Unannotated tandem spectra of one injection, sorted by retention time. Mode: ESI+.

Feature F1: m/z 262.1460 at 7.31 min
91.051 36
104.066 56
105.073 150
109.109 61
121.066 37
130.049 36
146.067 46
156.094 51
175.010 44
175.152 49
182.066 104
192.099 42
193.125 41
202.114 46
203.076 56
203.129 71
204.116 54
206.087 68
217.163 51
236.158 42
246.101 58
246.117 449
247.120 245
247.138 126
248.100 66
248.110 75
248.131 46
262.145 999

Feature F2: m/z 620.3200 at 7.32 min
300.175 535
398.262 774
475.273 401
504.291 999

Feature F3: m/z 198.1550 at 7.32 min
55.056 67
71.088 59
72.986 88
72.994 72
74.061 190
74.933 57
75.940 46
83.058 54
83.077 62
91.053 51
95.050 54
98.960 64
113.967 77
116.107 999
116.113 293
116.978 67
117.107 97
117.115 62
120.068 116
141.076 118
153.083 75
154.074 54
156.099 121
158.024 129
165.075 67
168.083 87
182.097 59
184.099 83

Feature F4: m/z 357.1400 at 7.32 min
93.080 375
120.090 454
124.971 306
135.119 375
137.021 272
157.070 420
161.131 272
163.090 341
164.118 272
165.125 272
175.145 306
175.992 239
203.065 329
221.146 295
236.065 431
238.126 670
245.054 284
253.118 420
261.138 306
289.193 239
296.240 341
299.197 999
299.222 341
300.154 431
300.375 386
311.131 239
316.209 329
340.208 250

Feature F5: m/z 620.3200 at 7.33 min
255.155 561
383.096 609
391.267 771
428.352 742
454.227 523
563.286 600
594.336 999

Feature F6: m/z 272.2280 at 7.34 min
56.054 28
58.070 61
69.068 32
93.055 32
93.070 31
104.072 999
105.063 30
110.980 31
119.054 47
119.081 35
122.100 43
145.091 45
157.093 42
172.118 32
173.037 35
174.016 144
174.025 40
189.129 32
197.130 58
198.136 30
210.121 38
213.152 30
224.069 32
231.119 34
236.149 53
242.203 85
255.115 55
257.205 34

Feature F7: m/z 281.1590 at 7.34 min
117.072 56
129.068 44
143.087 53
143.093 36
154.076 35
167.086 86
169.102 104
170.098 63
170.112 97
181.109 54
183.120 152
185.105 67
193.113 36
194.110 40
195.118 114
209.135 999
210.139 118
211.120 36
212.158 39
214.149 43
223.152 56
224.151 71
236.120 43
238.146 102
251.145 92
252.143 56
253.204 75
266.169 157

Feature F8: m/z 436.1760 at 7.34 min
436.209 999

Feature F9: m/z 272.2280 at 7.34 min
58.067 190
59.065 43
71.083 47
82.073 41
93.075 73
95.089 49
97.006 49
104.071 999
116.063 51
117.073 146
119.097 117
145.108 45
146.096 51
148.102 49
157.076 51
158.022 45
158.113 41
171.111 51
174.016 275
187.008 59
188.091 49
190.081 59
200.146 47
230.151 51
231.145 115
242.181 57
270.214 51
272.231 624

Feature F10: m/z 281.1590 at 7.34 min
120.046 141
133.098 88
142.082 91
143.088 95
155.087 151
157.101 222
169.098 223
181.104 421
186.090 100
195.121 148
197.094 89
197.152 124
209.133 999
210.125 95
210.141 298
211.112 181
221.135 127
222.133 112
223.153 100
225.155 95
235.118 124
238.134 120
238.152 111
238.178 146
253.191 129
263.176 95
264.181 318
266.162 191

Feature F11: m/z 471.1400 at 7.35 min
149.023 820
150.028 36
171.046 25
189.055 923
190.060 62
207.066 717
208.070 55
247.098 142
265.108 96
297.040 975
298.044 106
337.073 24
339.085 78
339.097 28
355.081 999
356.084 121
413.124 89

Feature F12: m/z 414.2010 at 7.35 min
105.071 196
121.066 134
136.079 61
147.081 30
148.077 106
161.133 271
162.056 295
162.137 21
164.071 250
165.089 20
190.087 294
191.071 35
208.097 122
282.186 999
283.189 120
296.202 227
297.040 22
298.046 43
324.197 306
325.201 57

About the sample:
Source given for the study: cover crops
Preparation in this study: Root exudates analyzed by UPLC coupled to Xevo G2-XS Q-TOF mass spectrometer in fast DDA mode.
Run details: material: root exudate
Data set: CoverCrop RootExudates LCMS/MS DDA
Repository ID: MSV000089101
